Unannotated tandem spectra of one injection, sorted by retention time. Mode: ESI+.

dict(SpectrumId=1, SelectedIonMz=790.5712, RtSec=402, masses=np.array([237.0820, 281.0499, 355.0649, 371.0998, 429.0872, 445.1151, 503.1152, 731.4949, 741.1910, 790.5706]), heights=np.array([12, 17, 20, 19, 19, 23, 9, 25, 15, 100]))

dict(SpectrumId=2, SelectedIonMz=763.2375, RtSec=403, masses=np.array([124.9991, 184.0728, 185.0757, 186.0770]), heights=np.array([5, 100, 29, 13]))

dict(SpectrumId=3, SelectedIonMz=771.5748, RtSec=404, masses=np.array([184.0730, 185.0759, 577.4980, 599.4971, 723.4816, 760.5826, 761.5813, 762.6070, 763.5855, 769.1024]), heights=np.array([100, 18, 5, 13, 16, 86, 10, 4, 6, 6]))

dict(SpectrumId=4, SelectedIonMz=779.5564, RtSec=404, masses=np.array([184.0730, 478.3288, 504.3446, 571.9930, 596.5413, 610.5196, 651.4395, 720.5346, 760.5876, 779.5576]), heights=np.array([3, 11, 15, 3, 4, 3, 6, 3, 3, 100]))

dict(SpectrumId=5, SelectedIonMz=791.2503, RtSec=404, masses=np.array([184.0773, 356.0757, 371.1042, 478.3147, 577.5132, 731.5067, 732.5128, 782.5638, 786.6122, 791.2487]), heights=np.array([51, 30, 23, 52, 28, 64, 43, 44, 39, 100]))

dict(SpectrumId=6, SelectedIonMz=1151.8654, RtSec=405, masses=np.array([184.0750, 184.0823, 760.5829, 761.5861, 782.5460, 782.5750, 783.5562, 783.5948, 1151.8611]), heights=np.array([4, 2, 100, 88, 14, 16, 11, 4, 40]))

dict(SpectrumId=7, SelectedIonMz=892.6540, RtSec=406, masses=np.array([184.0728, 834.5967, 892.6483]), heights=np.array([11, 100, 22]))

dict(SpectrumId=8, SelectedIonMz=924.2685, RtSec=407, masses=np.array([281.0510, 341.0174, 355.0692, 371.1003, 429.0877, 445.1191, 503.1064, 519.1376, 889.2298, 924.2637]), heights=np.array([24, 30, 84, 100, 88, 70, 17, 16, 49, 97]))

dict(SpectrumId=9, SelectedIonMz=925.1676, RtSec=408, masses=np.array([341.0178, 355.0703, 356.0707, 371.1021, 372.1026, 429.0887, 430.0901, 445.1203, 446.1218, 890.2354]), heights=np.array([33, 100, 63, 85, 55, 66, 61, 46, 44, 67]))

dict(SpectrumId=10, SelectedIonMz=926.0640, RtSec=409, masses=np.array([355.0703, 356.0706, 357.0683, 371.1019, 372.1024, 373.0991, 429.0880, 431.0867, 445.1189, 891.2281]), heights=np.array([100, 52, 52, 82, 45, 53, 59, 52, 43, 84]))

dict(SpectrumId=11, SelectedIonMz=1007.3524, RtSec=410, masses=np.array([100.1124, 281.0480, 371.1008, 501.0810, 503.0748, 503.0875, 786.6243, 833.5714, 947.1881, 1007.3585]), heights=np.array([5, 4, 6, 25, 12, 10, 6, 3, 100, 43]))

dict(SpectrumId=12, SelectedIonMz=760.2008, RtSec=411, masses=np.array([184.0732, 223.0640, 267.0010, 281.0510, 297.0797, 355.0684, 371.1001, 429.0865, 445.1187, 760.1996]), heights=np.array([34, 9, 8, 12, 5, 55, 61, 15, 7, 100]))

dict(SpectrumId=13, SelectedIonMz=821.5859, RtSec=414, masses=np.array([184.0727, 185.0787, 749.5083, 787.6141, 788.5878, 788.6337, 808.5938, 810.5983, 810.6157, 814.6067]), heights=np.array([100, 19, 14, 32, 21, 16, 14, 20, 11, 29]))

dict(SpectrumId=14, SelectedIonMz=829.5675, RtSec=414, masses=np.array([184.0711, 506.3500, 771.5891, 771.6213, 786.6025, 829.5583]), heights=np.array([74, 12, 11, 7, 7, 100]))

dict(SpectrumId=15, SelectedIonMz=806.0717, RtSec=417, masses=np.array([184.0715, 502.3237, 506.3564, 603.5297, 604.5300, 663.4377, 664.2753, 668.2944, 787.6087, 806.0764]), heights=np.array([5, 21, 17, 10, 4, 11, 7, 4, 4, 100]))

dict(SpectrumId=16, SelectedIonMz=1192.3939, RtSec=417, masses=np.array([184.0718, 786.6061, 787.6022, 788.6131, 808.5737, 809.5668, 810.5918, 810.6154, 811.5943, 812.6080]), heights=np.array([19, 100, 72, 10, 16, 14, 34, 19, 29, 15]))

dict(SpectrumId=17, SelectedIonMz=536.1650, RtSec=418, masses=np.array([147.0633, 149.0460, 221.0839, 281.0526, 299.0654, 326.9622, 415.0319, 503.1031, 519.1403, 536.1678]), heights=np.array([12, 8, 8, 82, 16, 18, 30, 33, 28, 100]))

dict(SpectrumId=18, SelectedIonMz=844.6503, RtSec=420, masses=np.array([184.0729, 786.5964, 844.6501]), heights=np.array([11, 100, 24]))

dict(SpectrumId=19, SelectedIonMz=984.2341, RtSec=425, masses=np.array([341.0176, 355.0708, 371.1004, 429.0870, 445.1155, 489.0576, 503.1054, 653.1165, 727.1398, 949.2001]), heights=np.array([27, 100, 59, 83, 28, 25, 26, 33, 24, 30]))

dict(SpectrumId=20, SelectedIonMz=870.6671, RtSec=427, masses=np.array([184.0732, 812.6125, 870.6640]), heights=np.array([11, 100, 22]))

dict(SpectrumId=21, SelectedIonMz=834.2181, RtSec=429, masses=np.array([223.0624, 281.0518, 341.0168, 355.0718, 371.1004, 429.0858, 445.1181, 651.5399, 775.5388, 834.2201]), heights=np.array([5, 10, 13, 38, 34, 21, 20, 10, 6, 100]))

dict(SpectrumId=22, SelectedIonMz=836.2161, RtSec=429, masses=np.array([184.0743, 355.0740, 356.0743, 357.0634, 371.1003, 373.1028, 447.1124, 652.5200, 776.5317, 836.2224]), heights=np.array([14, 13, 10, 14, 26, 14, 9, 11, 22, 100]))

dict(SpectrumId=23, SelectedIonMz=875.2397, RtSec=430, masses=np.array([59.0636, 184.0759, 773.6235, 787.6011, 814.4976, 816.5873, 816.6296, 875.2449]), heights=np.array([27, 4, 81, 100, 74, 19, 28, 34]))

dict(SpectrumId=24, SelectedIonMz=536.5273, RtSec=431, masses=np.array([264.2650, 264.2746, 265.2697, 266.2744, 281.0479, 281.0691, 283.2857, 299.0570, 536.5332]), heights=np.array([3, 17, 36, 13, 13, 11, 11, 7, 100]))

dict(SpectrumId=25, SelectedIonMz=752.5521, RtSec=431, masses=np.array([361.2568, 364.2582, 389.3047, 392.2954, 611.5348, 752.5573]), heights=np.array([2, 30, 60, 10, 43, 100]))

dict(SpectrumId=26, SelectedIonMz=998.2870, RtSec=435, masses=np.array([281.0514, 341.0181, 355.0696, 371.1012, 429.0883, 445.1197, 503.1072, 519.1384, 963.2491, 998.2842]), heights=np.array([25, 24, 62, 85, 68, 68, 43, 16, 52, 100]))

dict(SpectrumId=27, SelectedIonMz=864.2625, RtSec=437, masses=np.array([223.0631, 341.0130, 355.0721, 429.0903, 445.1229, 762.5856, 762.5973, 864.2737]), heights=np.array([7, 6, 28, 7, 10, 9, 22, 100]))

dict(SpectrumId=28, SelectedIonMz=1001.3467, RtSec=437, masses=np.array([355.0703, 356.0715, 357.0684, 371.1015, 372.1027, 373.0998, 430.0898, 431.0873, 446.1211, 966.2487]), heights=np.array([57, 49, 46, 70, 62, 55, 46, 42, 42, 100]))

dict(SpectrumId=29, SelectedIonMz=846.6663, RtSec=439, masses=np.array([184.0736, 788.6177]), heights=np.array([19, 100]))

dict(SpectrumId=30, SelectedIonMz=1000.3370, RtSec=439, masses=np.array([355.0699, 357.0683, 371.1010, 372.1023, 373.0989, 429.0881, 431.0865, 445.1196, 447.1184, 965.2509]), heights=np.array([78, 43, 94, 45, 53, 57, 46, 54, 42, 100]))

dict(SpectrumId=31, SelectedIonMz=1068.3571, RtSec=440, masses=np.array([88.1135, 355.0780, 371.0984, 737.2224, 788.6163, 811.2379, 811.5822, 1033.2914, 1033.3259, 1068.3555]), heights=np.array([12, 4, 5, 3, 2, 2, 2, 32, 5, 100]))

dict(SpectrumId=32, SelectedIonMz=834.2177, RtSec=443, masses=np.array([223.0640, 281.0514, 341.0173, 355.0697, 371.1003, 429.0886, 445.1204, 650.5818, 774.5761, 834.2174]), heights=np.array([4, 8, 11, 37, 35, 17, 22, 6, 7, 100]))

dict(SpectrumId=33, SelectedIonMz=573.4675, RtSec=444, masses=np.array([59.0628, 299.2393, 573.4733]), heights=np.array([32, 4, 100]))

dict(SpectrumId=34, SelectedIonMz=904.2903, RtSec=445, masses=np.array([88.1121, 219.1789, 800.5267, 815.6274, 816.6052, 816.6422, 843.5467, 843.6389, 873.1552, 904.2958]), heights=np.array([33, 5, 6, 12, 16, 26, 9, 27, 3, 100]))

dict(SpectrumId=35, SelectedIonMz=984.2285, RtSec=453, masses=np.array([355.0681, 371.0998, 415.0300, 489.0472, 563.0627, 637.0967, 653.1440, 711.1168, 949.1819, 984.2422]), heights=np.array([10, 8, 6, 6, 6, 9, 6, 11, 5, 100]))

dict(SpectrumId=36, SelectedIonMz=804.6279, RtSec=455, masses=np.array([184.0760, 413.2642, 414.2536, 414.2683, 414.2861, 621.5010, 745.4727, 804.6339]), heights=np.array([9, 9, 4, 2, 3, 5, 13, 100]))

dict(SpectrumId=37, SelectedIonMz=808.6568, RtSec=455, masses=np.array([184.0746, 625.5213, 628.6011, 749.5011, 749.5434, 750.6104, 790.6402, 790.6635, 790.6953, 808.6509]), heights=np.array([29, 100, 73, 58, 86, 35, 97, 77, 36, 85]))

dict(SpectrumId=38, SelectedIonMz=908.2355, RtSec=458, masses=np.array([266.9987, 281.0524, 341.0200, 355.0699, 371.1020, 429.0882, 445.1199, 519.1320, 521.1091, 908.2334]), heights=np.array([3, 7, 6, 24, 26, 13, 16, 3, 3, 100]))

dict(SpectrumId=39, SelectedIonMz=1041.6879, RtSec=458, masses=np.array([219.1720, 468.2500, 570.3298, 602.3396, 670.2719, 674.4163, 782.3884, 825.5591, 892.5530, 892.5933]), heights=np.array([100, 34, 38, 29, 72, 31, 66, 34, 35, 35]))

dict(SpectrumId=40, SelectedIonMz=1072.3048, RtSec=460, masses=np.array([281.0518, 341.0180, 355.0694, 371.1006, 429.0875, 445.1192, 503.1068, 519.1378, 1037.2664, 1072.3007]), heights=np.array([19, 17, 53, 63, 49, 57, 32, 14, 52, 100]))

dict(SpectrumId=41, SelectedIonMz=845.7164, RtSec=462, masses=np.array([184.0746, 666.6308, 787.6019, 787.6604, 845.7105]), heights=np.array([20, 4, 4, 100, 13]))

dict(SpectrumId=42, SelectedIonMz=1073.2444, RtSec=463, masses=np.array([355.0697, 356.0705, 371.1009, 372.1016, 429.0880, 430.0887, 445.1186, 446.1198, 503.1056, 1038.2644]), heights=np.array([92, 55, 100, 58, 63, 46, 69, 50, 29, 98]))

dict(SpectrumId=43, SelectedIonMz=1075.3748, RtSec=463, masses=np.array([355.0693, 356.0700, 357.0675, 371.1007, 372.1015, 373.0982, 445.1189, 446.1199, 447.1172, 1040.2628]), heights=np.array([57, 45, 37, 58, 48, 39, 33, 35, 33, 100]))

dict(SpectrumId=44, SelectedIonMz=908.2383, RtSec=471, masses=np.array([281.0508, 297.0818, 341.0171, 355.0691, 371.1004, 429.0876, 445.1183, 503.1046, 519.1356, 908.2333]), heights=np.array([8, 4, 9, 31, 34, 17, 23, 3, 5, 100]))

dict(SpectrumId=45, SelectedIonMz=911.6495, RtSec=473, masses=np.array([355.0704, 356.0715, 357.0664, 371.1011, 372.1005, 373.0991, 431.0860, 446.1212, 447.1184, 911.6495]), heights=np.array([86, 75, 81, 74, 68, 60, 43, 50, 53, 100]))

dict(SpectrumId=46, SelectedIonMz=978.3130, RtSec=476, masses=np.array([88.1133, 391.2881, 392.2898, 586.5283, 812.1503, 823.6920, 835.6630, 918.1002, 926.1158, 978.3109]), heights=np.array([24, 4, 4, 2, 2, 2, 3, 4, 2, 100]))

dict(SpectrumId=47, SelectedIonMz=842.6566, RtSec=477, masses=np.array([59.0625, 184.0725, 784.5623, 842.6580]), heights=np.array([3, 14, 6, 100]))

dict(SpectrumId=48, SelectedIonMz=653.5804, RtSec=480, masses=np.array([59.0642, 620.5153, 653.5741]), heights=np.array([52, 40, 100]))

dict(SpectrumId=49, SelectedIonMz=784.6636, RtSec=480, masses=np.array([184.0743, 227.1264, 236.2447, 264.2669, 483.3834, 586.5789, 586.6027, 604.6019, 766.6473, 784.6718]), heights=np.array([41, 8, 8, 29, 11, 13, 19, 40, 100, 77]))

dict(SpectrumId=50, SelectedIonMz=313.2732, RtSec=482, masses=np.array([57.0735, 65.0408, 71.0876, 91.0563, 149.0237, 205.0868, 313.2745]), heights=np.array([7, 2, 8, 26, 58, 24, 100]))

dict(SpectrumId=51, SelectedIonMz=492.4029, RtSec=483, masses=np.array([102.1283, 307.1114, 363.1686, 419.2299, 475.3199, 492.4015]), heights=np.array([100, 6, 31, 58, 31, 24]))

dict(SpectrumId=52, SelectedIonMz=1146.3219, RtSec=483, masses=np.array([281.0515, 341.0185, 355.0699, 371.1010, 429.0880, 445.1196, 503.1070, 519.1373, 1111.2847, 1146.3196]), heights=np.array([13, 13, 41, 47, 42, 43, 20, 11, 47, 100]))

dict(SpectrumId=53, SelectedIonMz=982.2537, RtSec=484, masses=np.array([281.0519, 297.0859, 341.0169, 355.0673, 371.1004, 429.0896, 445.1180, 503.1026, 519.1309, 982.2513]), heights=np.array([5, 2, 5, 20, 23, 10, 16, 3, 3, 100]))

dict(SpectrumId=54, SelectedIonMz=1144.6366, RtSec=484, masses=np.array([355.0662, 355.0771, 429.0876, 445.1141, 503.0802, 503.1071, 963.2677, 1037.2614, 1040.4567, 1109.3077]), heights=np.array([20, 25, 42, 20, 22, 26, 18, 100, 25, 26]))

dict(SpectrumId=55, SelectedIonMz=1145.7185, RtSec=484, masses=np.array([266.9985, 281.0488, 355.0689, 371.0979, 429.0860, 445.1192, 503.1100, 519.1317, 1038.2767, 1111.2837]), heights=np.array([13, 28, 71, 61, 57, 55, 33, 21, 14, 100]))

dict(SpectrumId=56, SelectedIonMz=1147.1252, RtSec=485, masses=np.array([341.0171, 355.0692, 356.0704, 371.1004, 372.1017, 429.0873, 430.0886, 445.1183, 446.1198, 1112.2822]), heights=np.array([25, 86, 43, 83, 43, 71, 44, 61, 37, 100]))

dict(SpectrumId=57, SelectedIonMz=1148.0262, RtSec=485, masses=np.array([355.0695, 356.0703, 371.1006, 372.1020, 429.0877, 430.0880, 431.0850, 445.1184, 446.1186, 1113.2821]), heights=np.array([91, 42, 85, 37, 66, 36, 29, 53, 32, 100]))

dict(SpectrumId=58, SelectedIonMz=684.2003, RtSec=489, masses=np.array([207.0321, 221.0840, 281.0487, 341.0177, 355.0698, 359.0271, 400.9832, 415.0274, 429.0854, 684.2000]), heights=np.array([2, 7, 4, 21, 12, 3, 4, 2, 30, 100]))

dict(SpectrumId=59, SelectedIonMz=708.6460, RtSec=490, masses=np.array([88.0776, 88.1139, 495.2474, 551.3309, 593.5305, 603.5747, 607.4041, 663.4639, 673.5657, 708.6392]), heights=np.array([5, 100, 9, 22, 8, 19, 16, 61, 7, 95]))

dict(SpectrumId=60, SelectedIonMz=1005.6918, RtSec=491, masses=np.array([219.1746, 255.1383, 311.2014, 820.4855, 837.6819, 838.6668, 932.6071, 932.6472, 988.6879, 1005.6927]), heights=np.array([11, 16, 14, 28, 11, 7, 39, 17, 8, 100]))

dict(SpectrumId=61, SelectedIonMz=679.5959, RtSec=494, masses=np.array([59.0633, 405.3078, 473.3950, 577.3287, 679.5879]), heights=np.array([16, 4, 7, 43, 100]))

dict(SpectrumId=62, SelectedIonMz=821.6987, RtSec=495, masses=np.array([184.0698, 184.0813, 392.3872, 638.6381, 762.5757, 762.6257, 821.7000]), heights=np.array([1, 1, 1, 11, 2, 17, 100]))

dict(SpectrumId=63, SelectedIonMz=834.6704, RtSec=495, masses=np.array([355.0706, 474.3690, 474.3788, 518.8521, 614.6179, 651.5330, 693.6100, 775.5681, 805.1309, 834.6692]), heights=np.array([1, 2, 1, 2, 6, 2, 2, 1, 13, 100]))

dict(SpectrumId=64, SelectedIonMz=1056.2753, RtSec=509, masses=np.array([266.9982, 281.0484, 341.0185, 355.0688, 371.1004, 429.0898, 445.1192, 503.1139, 519.1483, 1056.2755]), heights=np.array([1, 3, 4, 16, 17, 8, 13, 3, 2, 100]))

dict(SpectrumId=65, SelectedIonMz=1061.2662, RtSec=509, masses=np.array([355.0720, 357.0587, 358.0694, 358.0861, 371.1055, 372.0967, 373.0989, 375.0981, 447.1179, 670.6081]), heights=np.array([3, 3, 5, 4, 4, 7, 7, 3, 5, 100]))

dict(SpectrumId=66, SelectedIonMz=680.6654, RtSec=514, masses=np.array([381.2987, 383.3147, 407.3137, 435.3448, 495.2650, 551.3276, 575.5033, 607.3925, 663.4519, 680.6573]), heights=np.array([5, 13, 15, 4, 17, 28, 16, 28, 100, 8]))

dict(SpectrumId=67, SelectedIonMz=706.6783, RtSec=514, masses=np.array([59.0657, 409.3314, 523.4650, 591.5552, 706.6827]), heights=np.array([62, 92, 35, 25, 100]))

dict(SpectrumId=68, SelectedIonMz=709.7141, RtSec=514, masses=np.array([59.0621, 88.1132, 709.7118]), heights=np.array([5, 33, 100]))

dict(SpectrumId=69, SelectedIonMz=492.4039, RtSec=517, masses=np.array([102.1292, 325.2138, 363.1694, 419.2411, 475.2916, 492.4044]), heights=np.array([100, 3, 5, 6, 19, 48]))

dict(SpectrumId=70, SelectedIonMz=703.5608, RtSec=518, masses=np.array([298.0829, 335.2179, 355.0829, 356.0569, 371.1073, 429.0881, 445.1338, 446.1110, 520.1378, 703.5626]), heights=np.array([4, 13, 9, 9, 11, 5, 4, 14, 4, 100]))

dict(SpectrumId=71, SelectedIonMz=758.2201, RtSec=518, masses=np.array([221.0867, 281.0526, 295.1071, 299.0618, 341.0175, 355.0746, 415.0369, 429.0896, 503.1078, 758.2209]), heights=np.array([3, 13, 2, 3, 7, 6, 5, 9, 13, 100]))

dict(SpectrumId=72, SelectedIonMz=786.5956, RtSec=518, masses=np.array([184.0755, 786.5945]), heights=np.array([20, 100]))

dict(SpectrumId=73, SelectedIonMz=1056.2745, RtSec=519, masses=np.array([281.0519, 297.0835, 341.0174, 355.0700, 371.1005, 429.0860, 445.1198, 503.1089, 519.1373, 1056.2733]), heights=np.array([3, 1, 4, 17, 23, 11, 16, 3, 3, 100]))

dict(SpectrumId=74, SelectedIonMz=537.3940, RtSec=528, masses=np.array([282.0482, 355.1358, 537.3963]), heights=np.array([1, 10, 100]))

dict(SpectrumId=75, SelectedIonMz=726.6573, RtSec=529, masses=np.array([88.1143, 358.2050, 369.3542, 626.4333, 685.5737, 726.6542]), heights=np.array([12, 2, 2, 3, 10, 100]))

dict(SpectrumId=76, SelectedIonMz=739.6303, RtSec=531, masses=np.array([59.0628, 88.1164, 348.3254, 413.2673, 694.5789, 704.5717, 704.5998, 721.6384, 739.6277]), heights=np.array([7, 2, 4, 5, 1, 10, 3, 3, 100]))

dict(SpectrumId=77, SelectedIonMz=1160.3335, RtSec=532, masses=np.array([281.0552, 341.0131, 355.0673, 371.1021, 429.0902, 445.1114, 503.1057, 651.1300, 1111.2775, 1160.3359]), heights=np.array([2, 3, 11, 8, 12, 6, 4, 2, 11, 100]))

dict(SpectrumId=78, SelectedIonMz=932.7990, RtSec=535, masses=np.array([277.2231, 489.3523, 491.3806, 603.5238, 603.5430, 613.4698, 615.4937, 773.6198, 879.7356, 897.7550]), heights=np.array([10, 15, 14, 22, 58, 26, 100, 82, 18, 83]))

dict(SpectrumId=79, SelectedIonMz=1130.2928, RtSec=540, masses=np.array([281.0515, 297.0826, 341.0170, 355.0701, 371.1018, 429.0886, 445.1195, 503.1072, 519.1395, 1130.2932]), heights=np.array([2, 1, 4, 13, 17, 8, 13, 2, 2, 100]))

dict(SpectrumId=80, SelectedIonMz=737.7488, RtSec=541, masses=np.array([88.1132, 264.2705, 579.5204, 614.6216, 632.6346, 650.6339, 702.5730, 720.5290, 720.5908, 737.7480]), heights=np.array([27, 4, 4, 6, 19, 7, 16, 8, 14, 100]))

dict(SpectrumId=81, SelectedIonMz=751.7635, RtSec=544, masses=np.array([88.1124, 89.1132, 163.0730, 646.6448, 710.3751, 710.3973, 751.7573]), heights=np.array([58, 7, 4, 8, 100, 46, 28]))

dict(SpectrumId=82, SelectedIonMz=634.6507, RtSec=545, masses=np.array([266.2906, 284.2908, 616.6302, 616.6609, 634.6419]), heights=np.array([10, 14, 60, 13, 100]))

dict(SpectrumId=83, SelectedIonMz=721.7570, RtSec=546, masses=np.array([59.0635, 88.1139, 185.0751, 318.2126, 369.3555, 370.3499, 392.2916, 397.2732, 634.6399, 721.7523]), heights=np.array([36, 27, 10, 6, 80, 100, 29, 7, 27, 88]))

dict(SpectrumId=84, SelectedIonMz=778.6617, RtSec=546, masses=np.array([221.0495, 237.0426, 283.0429, 341.0461, 473.3298, 489.3230, 491.3415, 743.6203, 743.6663, 761.6229]), heights=np.array([15, 10, 9, 10, 39, 20, 26, 100, 25, 11]))

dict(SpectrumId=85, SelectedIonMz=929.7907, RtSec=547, masses=np.array([59.0670, 102.1303, 602.5248, 836.5008, 894.6498, 894.7360, 929.7933]), heights=np.array([5, 1, 4, 2, 8, 7, 100]))

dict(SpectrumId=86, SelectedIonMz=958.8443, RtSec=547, masses=np.array([88.1135, 604.5236, 896.5953, 923.7615, 958.8318]), heights=np.array([11, 3, 2, 13, 100]))

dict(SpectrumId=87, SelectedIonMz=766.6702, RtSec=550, masses=np.array([88.1163, 102.1282, 167.0721, 581.5371, 619.5069, 766.6699]), heights=np.array([7, 9, 3, 28, 6, 100]))

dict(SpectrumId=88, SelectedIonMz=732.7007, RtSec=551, masses=np.array([88.1130, 281.0471, 282.0488, 297.0769, 355.0691, 370.3516, 371.1021, 429.0898, 447.1178, 732.6931]), heights=np.array([11, 12, 9, 8, 18, 12, 9, 8, 10, 100]))

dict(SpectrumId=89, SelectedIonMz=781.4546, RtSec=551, masses=np.array([88.1133, 89.1201, 494.3737, 550.5076, 661.2330, 721.1746, 721.3660, 746.6257, 764.6323, 781.4550]), heights=np.array([2, 2, 2, 4, 5, 7, 5, 8, 10, 100]))

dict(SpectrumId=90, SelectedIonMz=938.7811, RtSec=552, masses=np.array([575.5065, 601.5188, 603.5311, 603.5504, 623.5076, 647.5032, 903.7421, 920.7589, 921.7485, 938.7759]), heights=np.array([11, 45, 5, 5, 9, 5, 100, 5, 4, 95]))

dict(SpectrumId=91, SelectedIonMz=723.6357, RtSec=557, masses=np.array([59.0625, 88.1163, 102.1311, 369.3559, 688.6271, 706.4953, 723.6363]), heights=np.array([14, 1, 1, 4, 1, 5, 100]))

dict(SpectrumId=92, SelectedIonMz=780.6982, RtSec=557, masses=np.array([88.1131, 221.0746, 223.0473, 373.3142, 547.4692, 551.5138, 577.5263, 745.6136, 745.6611, 763.6327]), heights=np.array([49, 10, 17, 22, 16, 34, 82, 100, 23, 70]))

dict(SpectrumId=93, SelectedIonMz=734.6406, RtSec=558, masses=np.array([69.0463, 369.3522, 369.3711, 397.0065, 551.5012, 699.3912, 716.5984, 716.6315]), heights=np.array([7, 100, 16, 6, 27, 30, 23, 15]))

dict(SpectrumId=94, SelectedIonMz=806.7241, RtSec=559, masses=np.array([88.1146, 495.4237, 519.4263, 549.4808, 549.5143, 575.4974, 575.5195, 577.5190, 695.3102, 806.7159]), heights=np.array([20, 3, 5, 8, 8, 32, 18, 25, 4, 100]))

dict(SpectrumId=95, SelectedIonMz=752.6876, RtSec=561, masses=np.array([88.1130, 671.2297, 689.2475, 692.3597, 752.6769]), heights=np.array([51, 4, 13, 13, 100]))

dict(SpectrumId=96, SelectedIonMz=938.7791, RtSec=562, masses=np.array([575.5052, 577.5213, 601.5154, 601.5475, 603.5370, 619.4691, 621.4790, 625.5252, 903.7464, 938.7710]), heights=np.array([11, 40, 10, 4, 7, 10, 11, 4, 68, 100]))

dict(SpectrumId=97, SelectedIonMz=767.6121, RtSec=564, masses=np.array([223.0649, 267.0017, 281.0542, 297.0780, 341.0192, 355.0707, 371.1024, 429.0881, 445.1188, 767.6171]), heights=np.array([5, 4, 7, 5, 4, 15, 13, 6, 6, 100]))

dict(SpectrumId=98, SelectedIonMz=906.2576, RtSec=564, masses=np.array([221.0841, 281.0513, 295.1035, 341.0170, 355.0701, 415.0362, 429.0885, 503.1071, 889.2321, 906.2574]), heights=np.array([4, 4, 2, 6, 16, 2, 23, 2, 2, 100]))

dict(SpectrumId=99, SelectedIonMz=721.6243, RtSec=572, masses=np.array([59.0635, 685.5424, 717.5745, 717.6142, 721.6249]), heights=np.array([13, 8, 4, 16, 100]))

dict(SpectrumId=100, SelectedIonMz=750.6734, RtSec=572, masses=np.array([88.1132, 491.3578, 505.4128, 509.4663, 549.4847, 750.6718]), heights=np.array([19, 5, 3, 1, 6, 100]))

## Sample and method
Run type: pooled QC
Study: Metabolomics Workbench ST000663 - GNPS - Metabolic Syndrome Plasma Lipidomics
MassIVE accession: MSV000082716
